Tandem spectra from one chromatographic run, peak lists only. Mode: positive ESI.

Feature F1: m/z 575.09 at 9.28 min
OTHER PEAKS (0-20%): 575.41 / 575.38 / 574.99 / 573.42 / 573.35 / 571.37 / 540.36 / 533.15 / 437.19 / 390.80 / 349.23 / 344.95 / 301.21 / 301.16 | MAIN PEAKS (20-100%): 575.11

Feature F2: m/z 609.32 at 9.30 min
OTHER PEAKS (0-20%): 606.39 / 586.67 / 576.37 / 498.37 / 487.81 / 483.78 / 434.19 / 417.29 / 383.32 / 378.33 / 353.87 / 336.92 / 292.87 / 285.29 / 249.15 / 240.47 / 226.96 | MAIN PEAKS (20-100%): 609.34

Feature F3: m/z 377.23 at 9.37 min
OTHER PEAKS (0-20%): 375.30 / 375.19 / 353.80 / 306.20 / 274.88 / 272.36 / 264.20 / 262.91 / 261.89 / 250.14 / 249.15 / 183.11 / 158.96 / 133.54 / 133.30 / 120.97 / 107.97 | MAIN PEAKS (20-100%): 377.24

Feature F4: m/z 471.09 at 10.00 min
OTHER PEAKS (0-20%): 471.33 / 471.21 / 449.96 / 438.26 / 430.51 / 352.22 / 305.08 / 288.03 / 286.04 / 270.03 / 210.07 / 174.11 / 173.12 / 128.14 / 116.05 / 47.61 | MAIN PEAKS (20-100%): 471.10 / 172.12

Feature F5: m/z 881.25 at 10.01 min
OTHER PEAKS (0-20%): 608.86 / 475.10 / 474.11 / 472.88 / 376.30 / 358.08 / 358.05 / 286.04 / 270.02 / 226.95 / 190.70 / 173.12 / 172.11 / 141.97 / 116.06 | MAIN PEAKS (20-100%): 473.10 / 472.11 / 471.10

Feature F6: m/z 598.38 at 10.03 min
OTHER PEAKS (0-20%): 598.73 / 596.41 / 596.27 / 595.39 / 591.97 / 587.41 / 564.37 / 507.41 / 430.91 / 403.19 / 375.19 / 362.92 / 345.26 / 289.16 / 226.95 / 179.00 / 164.98 | MAIN PEAKS (20-100%): 598.39

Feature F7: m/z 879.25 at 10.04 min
OTHER PEAKS (0-20%): 787.85 / 651.80 / 566.88 / 475.10 / 471.19 / 447.92 / 438.33 / 381.05 / 327.66 / 284.03 / 268.97 / 226.95 / 200.95 | MAIN PEAKS (20-100%): 474.10 / 473.10 / 472.11 / 471.10 / 172.12

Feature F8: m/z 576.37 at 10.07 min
OTHER PEAKS (0-20%): 576.32 / 574.41 / 573.90 / 573.56 / 573.40 / 566.90 / 565.90 / 565.39 / 525.53 / 430.92 / 371.17 / 276.66 / 216.91 / 207.14 / 188.10 / 158.96 / 148.85 | MAIN PEAKS (20-100%): 576.38

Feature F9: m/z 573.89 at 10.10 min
MAIN PEAKS (20-100%): 573.91 / 571.42 / 565.41 / 557.58 / 505.36 / 446.86 / 439.14 / 415.97 / 380.79 / 358.77 / 349.30 / 301.96 / 292.23 / 288.92 / 269.98 / 261.17 / 188.60

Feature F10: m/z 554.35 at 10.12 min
OTHER PEAKS (0-20%): 554.64 / 552.39 / 552.36 / 551.86 / 551.63 / 551.36 / 550.63 / 549.10 / 543.39 / 524.88 / 417.25 / 362.93 / 353.90 / 352.90 / 254.14 / 209.29 / 172.11 | MAIN PEAKS (20-100%): 554.37

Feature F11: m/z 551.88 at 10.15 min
MAIN PEAKS (20-100%): 552.27 / 551.91 / 548.84 / 548.61 / 548.51 / 543.38 / 540.51 / 527.99 / 493.19 / 473.92 / 413.30 / 381.78 / 341.21 / 298.30 / 296.16 / 254.14 / 226.95 / 221.14

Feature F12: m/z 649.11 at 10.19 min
OTHER PEAKS (0-20%): 649.43 / 647.43 / 646.78 / 630.28 / 549.68 / 515.90 / 514.94 / 504.34 / 498.90 / 458.38 / 447.07 / 445.79 / 437.14 / 416.23 / 376.80 / 376.58 / 158.82 | MAIN PEAKS (20-100%): 649.12

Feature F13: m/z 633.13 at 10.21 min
OTHER PEAKS (0-20%): 633.41 / 630.44 / 629.79 / 619.25 / 503.37 / 498.91 / 478.29 / 430.92 / 374.09 / 373.10 / 371.10 / 363.93 / 362.93 / 311.30 / 226.95 / 172.12 / 158.96 | MAIN PEAKS (20-100%): 633.15

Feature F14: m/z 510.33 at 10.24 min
OTHER PEAKS (0-20%): 510.21 / 508.58 / 508.43 / 508.33 / 507.32 / 499.86 / 488.14 / 473.10 / 465.30 / 441.26 / 380.78 / 373.21 / 282.28 / 254.26 / 254.22 / 254.14 / 133.08 | MAIN PEAKS (20-100%): 510.34

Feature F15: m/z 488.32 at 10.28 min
OTHER PEAKS (0-20%): 488.46 / 486.37 / 486.28 / 485.86 / 485.06 / 477.34 / 452.81 / 447.05 / 445.32 / 443.34 / 393.28 / 351.20 / 284.91 / 243.07 / 226.95 / 218.92 / 177.14 | MAIN PEAKS (20-100%): 488.33

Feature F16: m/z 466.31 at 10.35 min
OTHER PEAKS (0-20%): 465.92 / 463.78 / 463.30 / 463.27 / 458.87 / 433.32 / 421.35 / 419.62 / 404.27 / 369.89 / 353.28 / 329.18 / 229.01 / 226.95 / 200.13 / 158.96 / 116.05 | MAIN PEAKS (20-100%): 466.32

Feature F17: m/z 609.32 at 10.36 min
OTHER PEAKS (0-20%): 609.42 / 609.13 / 607.32 / 606.41 / 605.84 / 605.35 / 577.36 / 553.41 / 540.87 / 428.97 / 404.91 / 362.92 / 320.87 / 295.05 / 256.97 / 200.95 / 158.97 | MAIN PEAKS (20-100%): 609.34

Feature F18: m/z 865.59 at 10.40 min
OTHER PEAKS (0-20%): 855.83 / 850.75 / 718.88 / 716.48 / 660.80 / 488.87 / 458.95 / 456.33 / 437.88 / 404.01 / 388.97 / 388.85 / 200.95 / 175.16 / 112.37 / 90.97 | MAIN PEAKS (20-100%): 865.62 / 226.95

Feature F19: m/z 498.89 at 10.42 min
OTHER PEAKS (0-20%): 497.38 / 497.31 / 496.81 / 496.31 / 467.33 / 466.32 / 463.29 / 430.91 / 234.93 / 148.13 / 124.05 / 118.54 / 100.84 / 90.98 | MAIN PEAKS (20-100%): 362.93 / 294.94 / 226.95 / 158.97

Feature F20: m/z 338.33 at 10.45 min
OTHER PEAKS (0-20%): 338.18 / 303.31 / 282.27 / 254.25 / 212.20 / 198.18 / 191.18 / 184.89 / 149.13 / 139.15 / 125.14 / 121.10 / 119.09 / 109.10 / 107.09 / 97.10 | MAIN PEAKS (20-100%): 338.34 / 321.32

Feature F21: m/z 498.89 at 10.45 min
OTHER PEAKS (0-20%): 497.38 / 496.82 / 479.98 / 479.44 / 466.83 / 466.35 / 430.90 / 363.93 / 362.93 / 290.88 / 289.21 / 227.95 / 227.00 / 184.90 / 158.96 / 155.62 / 132.98 | MAIN PEAKS (20-100%): 226.95

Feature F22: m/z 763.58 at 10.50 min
OTHER PEAKS (0-20%): 602.21 / 560.99 / 489.01 / 422.44 / 420.89 / 393.17 / 393.10 / 376.29 / 363.93 / 290.93 / 288.92 / 242.92 / 226.95 / 218.92 / 216.93 / 158.96 | MAIN PEAKS (20-100%): 394.30 / 393.30

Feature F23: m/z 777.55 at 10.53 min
OTHER PEAKS (0-20%): 777.45 / 775.50 / 714.80 / 641.84 / 505.87 / 443.40 / 430.91 / 394.31 / 301.21 / 300.88 / 285.10 / 242.93 / 226.95 / 219.10 / 200.96 / 193.02 / 158.97 | MAIN PEAKS (20-100%): 777.57

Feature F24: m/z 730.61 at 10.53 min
OTHER PEAKS (0-20%): 728.45 / 727.47 / 557.95 / 442.83 / 430.91 / 393.37 / 356.21 / 353.91 / 336.19 / 256.06 / 228.96 / 227.96 / 226.95 / 173.20 / 158.96 / 155.34 | MAIN PEAKS (20-100%): 394.30 / 393.30

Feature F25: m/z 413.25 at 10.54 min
OTHER PEAKS (0-20%): 413.11 / 411.31 / 393.29 / 371.16 / 362.07 / 345.33 / 309.17 / 288.92 / 262.40 / 185.58 / 67.90 | MAIN PEAKS (20-100%): 413.27 / 301.14

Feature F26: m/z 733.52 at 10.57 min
OTHER PEAKS (0-20%): 731.70 / 718.49 / 692.83 / 621.40 / 556.88 / 473.92 / 465.22 / 430.91 / 363.92 / 348.29 / 325.03 / 310.88 / 299.93 / 227.96 / 218.92 / 166.19 | MAIN PEAKS (20-100%): 733.54 / 226.95

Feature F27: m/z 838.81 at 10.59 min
OTHER PEAKS (0-20%): 838.58 / 775.48 / 770.85 / 702.86 / 634.88 / 612.93 / 500.89 / 498.90 / 447.91 / 362.93 / 348.19 / 228.96 / 193.03 / 110.69 | MAIN PEAKS (20-100%): 566.89 / 430.91 / 226.95 / 158.96

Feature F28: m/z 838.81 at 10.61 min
OTHER PEAKS (0-20%): 838.83 / 835.56 / 834.36 / 775.48 / 770.85 / 706.90 / 634.95 / 498.91 / 362.93 / 355.26 / 294.94 / 227.95 | MAIN PEAKS (20-100%): 702.87 / 634.87 / 566.89 / 430.92 / 226.95 / 158.96

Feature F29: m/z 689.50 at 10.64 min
OTHER PEAKS (0-20%): 689.40 / 687.37 / 687.11 / 686.56 / 670.91 / 556.75 / 430.92 / 418.92 / 352.90 / 311.30 / 230.93 / 227.96 / 226.95 / 218.93 / 200.95 | MAIN PEAKS (20-100%): 689.52 / 420.89 / 309.27

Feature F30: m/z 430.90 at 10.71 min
OTHER PEAKS (0-20%): 430.94 / 430.79 / 429.32 / 429.27 / 429.21 / 428.29 / 412.32 / 398.25 / 362.93 / 298.14 / 294.94 / 227.96 / 226.72 / 179.00 / 158.97 / 90.98 / 66.81 | MAIN PEAKS (20-100%): 226.95

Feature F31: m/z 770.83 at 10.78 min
OTHER PEAKS (0-20%): 770.47 / 702.86 / 693.44 / 634.87 / 568.92 / 567.90 / 537.88 / 499.91 / 450.30 / 430.91 / 362.93 / 301.09 / 253.04 / 230.00 | MAIN PEAKS (20-100%): 566.89 / 498.90 / 226.95 / 158.96

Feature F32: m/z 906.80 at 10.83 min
OTHER PEAKS (0-20%): 872.34 / 770.84 / 704.87 / 703.88 / 702.86 / 693.01 / 649.30 / 635.89 / 634.87 / 498.90 / 430.92 / 336.92 / 294.94 / 270.99 / 228.95 / 158.96 | MAIN PEAKS (20-100%): 362.93 / 226.95

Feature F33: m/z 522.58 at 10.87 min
OTHER PEAKS (0-20%): 522.34 / 522.27 / 520.39 / 520.35 / 520.28 / 507.42 / 431.23 / 386.93 / 298.34 / 229.04 / 226.95 / 193.12 / 189.01 / 144.98 | MAIN PEAKS (20-100%): 522.59

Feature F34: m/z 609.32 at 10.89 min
OTHER PEAKS (0-20%): 607.53 / 579.44 / 577.37 / 576.36 / 542.83 / 540.89 / 430.92 / 404.91 / 378.90 / 362.92 / 355.12 / 297.23 / 243.95 / 209.99 / 162.94 / 158.96 | MAIN PEAKS (20-100%): 609.34 / 226.94

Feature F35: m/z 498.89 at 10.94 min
OTHER PEAKS (0-20%): 497.38 / 497.31 / 496.32 / 464.29 / 456.14 / 433.02 / 432.00 / 430.05 / 393.22 / 362.93 / 294.94 / 228.96 / 227.96 / 221.92 / 200.03 / 99.74 | MAIN PEAKS (20-100%): 226.95 / 158.97

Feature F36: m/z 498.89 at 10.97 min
OTHER PEAKS (0-20%): 497.37 / 497.34 / 496.43 / 496.32 / 455.23 / 454.92 / 430.92 / 399.23 / 363.00 / 294.94 / 228.00 / 227.96 / 183.00 / 159.97 / 147.71 | MAIN PEAKS (20-100%): 362.93 / 226.95 / 158.96

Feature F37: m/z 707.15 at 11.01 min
OTHER PEAKS (0-20%): 707.49 / 707.36 / 706.79 / 672.47 / 650.86 / 623.85 / 499.90 / 498.91 / 430.93 / 362.92 / 349.16 / 336.92 / 288.93 / 226.95 / 200.97 / 174.15 / 149.05 | MAIN PEAKS (20-100%): 707.17

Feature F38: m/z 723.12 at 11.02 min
OTHER PEAKS (0-20%): 723.01 / 721.49 / 720.53 / 686.44 / 673.68 / 656.48 / 608.87 / 514.96 / 369.15 / 300.95 / 268.97 / 267.05 / 249.92 / 243.94 / 242.93 / 226.95 / 158.96 | MAIN PEAKS (20-100%): 723.14

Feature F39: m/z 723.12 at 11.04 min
OTHER PEAKS (0-20%): 723.48 / 722.88 / 721.49 / 714.14 / 712.26 / 515.90 / 482.57 / 447.91 / 362.93 / 331.29 / 263.13 / 252.11 / 226.95 / 204.09 / 175.96 / 158.97 / 71.36 | MAIN PEAKS (20-100%): 723.14

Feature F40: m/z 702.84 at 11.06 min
OTHER PEAKS (0-20%): 700.45 / 641.17 / 636.43 / 567.90 / 566.88 / 499.90 / 498.90 / 431.92 / 429.07 / 362.93 / 356.07 / 294.96 / 294.93 / 281.05 / 223.07 | MAIN PEAKS (20-100%): 430.91 / 226.95 / 158.97

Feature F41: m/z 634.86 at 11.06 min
OTHER PEAKS (0-20%): 566.89 / 499.92 / 498.90 / 457.31 / 364.92 / 294.94 / 283.26 / 254.91 / 250.84 / 159.97 / 147.08 / 144.00 / 127.15 | MAIN PEAKS (20-100%): 430.91 / 362.93 / 311.30 / 226.95 / 158.96

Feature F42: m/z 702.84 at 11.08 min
OTHER PEAKS (0-20%): 702.85 / 702.51 / 699.02 / 636.39 / 566.89 / 512.13 / 500.99 / 400.26 / 294.94 / 292.97 / 202.05 / 161.00 | MAIN PEAKS (20-100%): 498.90 / 431.92 / 430.91 / 362.93 / 226.95 / 158.97

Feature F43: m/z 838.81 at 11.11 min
OTHER PEAKS (0-20%): 838.82 / 838.57 / 770.86 / 703.88 / 702.80 / 634.88 / 568.88 / 567.90 / 498.90 / 437.18 / 430.91 / 294.94 / 227.96 | MAIN PEAKS (20-100%): 702.86 / 566.89 / 362.93 / 226.95 / 158.97

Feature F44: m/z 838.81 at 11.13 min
OTHER PEAKS (0-20%): 838.84 / 776.78 / 669.20 / 642.85 / 498.90 / 362.93 / 294.94 / 242.93 / 228.96 / 227.95 / 173.15 / 158.96 | MAIN PEAKS (20-100%): 770.85 / 702.86 / 634.88 / 566.89 / 430.91 / 226.95

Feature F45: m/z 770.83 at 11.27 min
OTHER PEAKS (0-20%): 770.85 / 733.46 / 726.16 / 702.86 / 567.90 / 566.88 / 363.93 / 227.98 / 227.95 / 175.96 / 173.15 / 90.97 | MAIN PEAKS (20-100%): 634.88 / 498.90 / 430.91 / 362.93 / 226.95 / 158.96

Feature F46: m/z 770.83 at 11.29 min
OTHER PEAKS (0-20%): 770.60 / 767.50 / 634.88 / 567.90 / 538.67 / 500.90 / 431.92 / 408.95 / 363.93 / 292.97 / 239.42 / 158.96 / 137.64 | MAIN PEAKS (20-100%): 566.89 / 498.91 / 430.91 / 362.93 / 226.95

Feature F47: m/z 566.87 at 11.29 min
OTHER PEAKS (0-20%): 564.35 / 498.91 / 497.92 / 487.00 / 431.95 / 431.92 / 238.95 / 228.96 / 159.97 / 158.90 / 148.94 / 128.96 | MAIN PEAKS (20-100%): 430.91 / 363.93 / 362.93 / 294.94 / 226.95 / 158.96

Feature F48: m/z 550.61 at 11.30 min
OTHER PEAKS (0-20%): 550.70 / 548.61 / 542.36 / 526.51 / 518.84 / 513.79 / 507.03 / 481.30 / 456.69 / 455.83 / 430.91 / 417.24 / 412.87 / 285.23 / 218.92 / 189.13 / 139.00 | MAIN PEAKS (20-100%): 550.63

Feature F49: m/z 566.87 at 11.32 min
OTHER PEAKS (0-20%): 566.90 / 565.36 / 564.93 / 535.91 / 532.85 / 532.37 / 498.90 / 431.90 / 364.93 / 363.93 / 294.94 / 187.09 / 161.90 / 118.03 | MAIN PEAKS (20-100%): 430.91 / 362.93 / 226.95 / 158.96

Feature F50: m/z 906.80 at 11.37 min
OTHER PEAKS (0-20%): 903.55 / 838.85 / 777.82 / 772.87 / 703.86 / 702.86 / 634.88 / 566.90 / 498.90 / 430.91 / 294.94 / 242.92 / 203.06 / 50.58 | MAIN PEAKS (20-100%): 770.85 / 362.93 / 226.95 / 158.96

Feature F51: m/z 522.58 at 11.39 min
OTHER PEAKS (0-20%): 522.96 / 520.83 / 520.31 / 498.29 / 489.31 / 485.77 / 422.87 / 404.47 / 389.85 / 377.35 / 320.87 / 318.91 / 298.35 / 293.14 / 277.15 / 270.32 / 177.12 | MAIN PEAKS (20-100%): 522.60

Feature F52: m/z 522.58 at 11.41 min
OTHER PEAKS (0-20%): 522.96 / 522.39 / 520.57 / 520.32 / 519.96 / 519.83 / 503.24 / 472.89 / 453.17 / 388.85 / 374.15 / 334.09 / 330.86 / 320.86 / 270.32 / 226.95 / 211.13 | MAIN PEAKS (20-100%): 522.60

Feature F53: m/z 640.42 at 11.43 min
OTHER PEAKS (0-20%): 640.61 / 638.46 / 638.39 / 637.45 / 637.38 / 574.42 / 505.91 / 432.92 / 430.91 / 362.92 / 312.30 / 284.28 | MAIN PEAKS (20-100%): 640.44 / 638.61 / 311.29 / 283.26 / 226.96 / 158.97

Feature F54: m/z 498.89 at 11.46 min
OTHER PEAKS (0-20%): 497.03 / 496.31 / 475.29 / 463.76 / 365.00 / 363.94 / 362.93 / 232.91 / 227.95 / 205.97 / 159.96 / 153.60 / 142.19 / 90.99 / 90.98 | MAIN PEAKS (20-100%): 294.94 / 226.95 / 158.96

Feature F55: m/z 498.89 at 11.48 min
OTHER PEAKS (0-20%): 498.52 / 497.36 / 496.84 / 496.80 / 496.32 / 430.91 / 391.30 / 366.92 / 296.94 / 227.95 / 159.97 / 158.96 / 121.02 / 110.12 / 90.98 | MAIN PEAKS (20-100%): 362.93 / 294.94 / 226.95

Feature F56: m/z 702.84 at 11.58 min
OTHER PEAKS (0-20%): 699.51 / 634.88 / 500.88 / 432.92 / 431.93 / 385.05 / 380.42 / 294.94 / 230.93 / 200.96 / 159.97 / 58.42 | MAIN PEAKS (20-100%): 566.89 / 498.90 / 430.91 / 362.93 / 226.95 / 158.96

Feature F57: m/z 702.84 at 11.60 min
OTHER PEAKS (0-20%): 700.52 / 642.36 / 612.10 / 567.89 / 470.90 / 447.29 / 434.81 / 298.91 / 294.94 / 227.95 / 152.02 / 79.88 | MAIN PEAKS (20-100%): 566.89 / 498.90 / 430.91 / 362.92 / 226.95 / 158.96

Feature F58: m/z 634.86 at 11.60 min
OTHER PEAKS (0-20%): 634.55 / 631.43 / 583.90 / 498.90 / 495.15 / 432.92 / 431.91 / 311.30 / 294.94 / 228.96 / 216.92 / 103.26 / 90.98 | MAIN PEAKS (20-100%): 430.91 / 362.93 / 283.26 / 226.95 / 158.96

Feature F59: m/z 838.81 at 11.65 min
OTHER PEAKS (0-20%): 838.84 / 776.47 / 703.86 / 635.89 / 498.90 / 431.92 / 363.93 / 227.96 / 158.97 / 143.43 | MAIN PEAKS (20-100%): 770.85 / 702.86 / 634.87 / 566.89 / 430.91 / 362.93 / 294.94 / 226.95

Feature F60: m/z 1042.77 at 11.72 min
OTHER PEAKS (0-20%): 1042.80 / 975.84 / 944.80 / 940.85 / 907.82 / 906.81 / 838.84 / 770.85 / 707.84 / 702.86 / 608.87 / 363.93 / 222.73 / 172.71 | MAIN PEAKS (20-100%): 430.91 / 362.93 / 226.95 / 158.96

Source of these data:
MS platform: maXis
Study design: Coral and turf algae samples analysed by mass spectrometry and deposited in GNPS.
Method: injection volume 20 uL
Data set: Coral Turf Algae Samples
Accession: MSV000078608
